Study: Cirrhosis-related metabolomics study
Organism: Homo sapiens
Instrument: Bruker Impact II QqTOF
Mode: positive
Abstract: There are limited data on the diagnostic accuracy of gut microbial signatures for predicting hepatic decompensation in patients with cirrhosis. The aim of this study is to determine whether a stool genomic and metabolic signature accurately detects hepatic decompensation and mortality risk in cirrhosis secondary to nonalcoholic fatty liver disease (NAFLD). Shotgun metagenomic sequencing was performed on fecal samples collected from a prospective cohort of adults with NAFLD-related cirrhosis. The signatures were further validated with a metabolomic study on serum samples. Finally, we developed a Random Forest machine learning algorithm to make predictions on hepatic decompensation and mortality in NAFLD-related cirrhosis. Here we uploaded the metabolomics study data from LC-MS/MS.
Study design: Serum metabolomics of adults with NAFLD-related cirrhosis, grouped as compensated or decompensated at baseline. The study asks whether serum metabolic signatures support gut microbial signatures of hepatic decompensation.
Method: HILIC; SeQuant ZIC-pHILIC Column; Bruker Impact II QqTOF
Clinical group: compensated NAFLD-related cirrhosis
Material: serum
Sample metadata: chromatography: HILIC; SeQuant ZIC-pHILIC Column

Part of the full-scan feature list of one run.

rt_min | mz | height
30.29 | 212.094 | 8.2e2
30.31 | 311.294 | 3.9e2
30.35 | 251.988 | 3.9e2
30.37 | 195.122 | 9.5e2
30.37 | 211.169 | 5.3e2
30.40 | 340.036 | 5.3e2
30.40 | 364.046 | 5.0e2
30.40 | 212.096 | 4.8e2
30.41 | 126.055 | 7.4e2
30.42 | 359.315 | 6.4e2
30.43 | 403.092 | 6.6e2
30.43 | 347.198 | 5.5e2
30.46 | 297.243 | 4.4e2
30.48 | 241.003 | 1.7e3
30.52 | 311.198 | 6.8e2
30.52 | 561.314 | 3.8e2
30.55 | 628.377 | 5.2e2
30.55 | 172.133 | 4.2e2
30.56 | 246.206 | 1.2e3
30.56 | 723.935 | 6.6e2
30.56 | 153.065 | 4.8e2
30.59 | 191.164 | 2.1e3
30.59 | 339.345 | 7.0e2
30.59 | 147.114 | 4.7e2
30.66 | 344.227 | 5.1e2
30.66 | 420.332 | 7.1e2
30.66 | 91.054 | 6.6e2
30.66 | 345.204 | 4.3e2
30.69 | 210.087 | 7.0e2
30.69 | 255.231 | 6.0e2
30.72 | 628.377 | 5.1e2
30.72 | 119.088 | 4.9e2
30.72 | 368.066 | 7.9e2
30.74 | 359.312 | 7.3e2
30.74 | 393.240 | 4.3e2
30.75 | 313.143 | 1.6e3
30.79 | 211.169 | 9.3e2
30.80 | 147.113 | 6.7e2
30.82 | 200.165 | 5.3e2
30.82 | 269.211 | 5.2e2
30.82 | 152.081 | 5.2e2
30.83 | 315.232 | 7.5e2
30.86 | 696.926 | 7.9e2
30.86 | 141.114 | 6.2e2
30.86 | 126.055 | 5.3e2
30.86 | 723.938 | 7.9e2
30.86 | 297.278 | 7.9e2
30.89 | 115.070 | 5.2e2
30.89 | 345.202 | 5.2e2
30.92 | 255.232 | 5.0e2
30.93 | 339.344 | 4.6e2
30.94 | 364.047 | 4.8e2
30.96 | 128.082 | 6.5e2
30.98 | 229.199 | 7.6e2
31.00 | 347.196 | 5.5e2
31.01 | 119.087 | 4.9e2
31.03 | 329.210 | 5.9e2
31.03 | 664.464 | 5.0e2
31.03 | 313.275 | 4.3e2
31.05 | 150.091 | 1.3e3
31.05 | 382.081 | 6.6e2
31.06 | 146.081 | 8.4e2
31.06 | 561.308 | 7.2e2
31.06 | 391.284 | 5.8e2
31.07 | 314.144 | 5.5e2
31.09 | 114.091 | 8.0e2
31.09 | 364.047 | 4.9e2
31.12 | 199.168 | 6.2e2
31.12 | 255.196 | 5.6e2
31.12 | 433.240 | 6.5e2
31.12 | 628.382 | 5.4e2
31.14 | 403.093 | 1.1e3
31.14 | 311.294 | 1.0e3
31.14 | 141.113 | 7.0e2
31.14 | 159.066 | 5.9e2
31.14 | 376.345 | 5.6e2
31.15 | 339.346 | 6.6e2
31.15 | 115.072 | 5.8e2
31.16 | 680.478 | 2.1e3
31.16 | 269.212 | 5.9e2
31.18 | 227.201 | 4.2e2
31.18 | 272.969 | 6.8e2
31.22 | 123.081 | 3.9e2
31.22 | 136.062 | 7.6e2
31.22 | 269.244 | 6.1e2
31.22 | 130.064 | 5.2e2
31.24 | 382.083 | 5.5e2
31.25 | 255.230 | 7.2e2
31.25 | 758.575 | 4.6e2
31.25 | 241.178 | 4.3e2
31.26 | 115.087 | 8.3e2
31.26 | 102.128 | 6.6e2
31.26 | 239.149 | 6.2e2
31.26 | 419.318 | 5.9e2
31.26 | 345.205 | 5.6e2
31.26 | 73.065 | 5.3e2
31.27 | 313.273 | 4.6e2
31.30 | 185.154 | 6.4e2
31.30 | 420.334 | 6.2e2
31.30 | 347.198 | 5.1e2
31.31 | 311.200 | 8.1e2
31.32 | 115.069 | 6.2e2
31.35 | 137.071 | 5.4e2
31.35 | 162.077 | 5.0e2
31.35 | 286.236 | 4.2e2
31.36 | 325.310 | 6.7e2
31.36 | 147.113 | 5.4e2
31.36 | 682.486 | 4.4e2
31.38 | 113.060 | 6.1e2
31.38 | 227.168 | 5.5e2
31.38 | 213.148 | 5.1e2
31.41 | 119.088 | 5.3e2
31.41 | 171.101 | 5.2e2
31.41 | 117.091 | 4.5e2
31.41 | 420.334 | 7.0e2
31.43 | 205.085 | 8.7e2
31.43 | 391.285 | 5.6e2
31.43 | 255.194 | 5.4e2
31.44 | 681.484 | 1.4e3
31.44 | 229.199 | 6.8e2
31.44 | 153.065 | 6.6e2
31.44 | 168.072 | 4.3e2
31.44 | 181.123 | 3.9e2
31.46 | 172.133 | 6.2e2
31.46 | 101.060 | 5.0e2
31.46 | 251.185 | 4.9e2
31.48 | 416.215 | 1.0e3
31.48 | 199.132 | 6.1e2
31.48 | 339.331 | 5.5e2
31.54 | 123.081 | 6.0e2
31.54 | 347.197 | 5.7e2
31.54 | 433.247 | 5.0e2
31.54 | 152.081 | 4.7e2
31.54 | 311.255 | 5.2e2
31.56 | 251.989 | 5.4e2
31.56 | 313.272 | 4.2e2
31.60 | 147.113 | 7.6e2
31.62 | 345.206 | 5.1e2
31.64 | 309.229 | 6.2e2
31.64 | 298.280 | 5.7e2
31.64 | 119.089 | 4.6e2
31.65 | 126.055 | 8.2e2
31.65 | 364.045 | 6.1e2
31.69 | 115.072 | 8.9e2
31.69 | 199.169 | 6.3e2
31.69 | 382.082 | 5.0e2
31.70 | 102.127 | 5.5e2
31.72 | 296.117 | 3.7e2
31.72 | 339.344 | 7.2e2
31.72 | 213.148 | 5.9e2
31.72 | 172.133 | 5.7e2
31.76 | 347.195 | 7.8e2
31.76 | 251.989 | 6.0e2
31.76 | 281.246 | 5.5e2
31.76 | 325.274 | 5.4e2
31.76 | 251.186 | 5.2e2
31.77 | 113.060 | 6.4e2
31.77 | 272.221 | 5.0e2
31.80 | 117.092 | 5.5e2
31.81 | 403.096 | 8.6e2
31.81 | 267.230 | 4.4e2
31.82 | 314.269 | 6.5e2
31.84 | 696.926 | 6.5e2
31.84 | 115.087 | 6.1e2
31.84 | 286.239 | 5.3e2
31.84 | 141.091 | 4.7e2
31.84 | 171.101 | 7.7e2
31.84 | 193.143 | 4.0e2
31.88 | 342.302 | 6.5e2
31.88 | 152.081 | 6.1e2
31.89 | 253.214 | 7.8e2
31.89 | 110.060 | 6.2e2
31.89 | 328.321 | 5.3e2
31.89 | 699.592 | 4.2e2
31.92 | 241.179 | 8.2e2
31.92 | 419.315 | 6.8e2
31.95 | 155.106 | 7.1e2
31.95 | 237.184 | 6.3e2
31.95 | 199.095 | 5.6e2
31.97 | 123.055 | 7.3e2
31.97 | 311.258 | 6.4e2
31.97 | 344.225 | 5.6e2
31.98 | 311.200 | 1.2e3
31.98 | 312.297 | 5.4e2
31.98 | 325.272 | 5.1e2
32.01 | 119.088 | 5.9e2
32.01 | 314.273 | 5.2e2
32.02 | 682.486 | 6.5e2
32.02 | 628.375 | 6.3e2
32.02 | 298.281 | 5.3e2
32.02 | 299.258 | 5.3e2
32.02 | 133.104 | 5.1e2
32.02 | 272.223 | 4.8e2
32.07 | 239.148 | 5.9e2
32.07 | 251.988 | 5.3e2
32.07 | 213.184 | 5.3e2
32.08 | 376.344 | 6.6e2
32.08 | 300.257 | 5.1e2
32.09 | 154.061 | 9.6e2
32.09 | 314.267 | 5.9e2
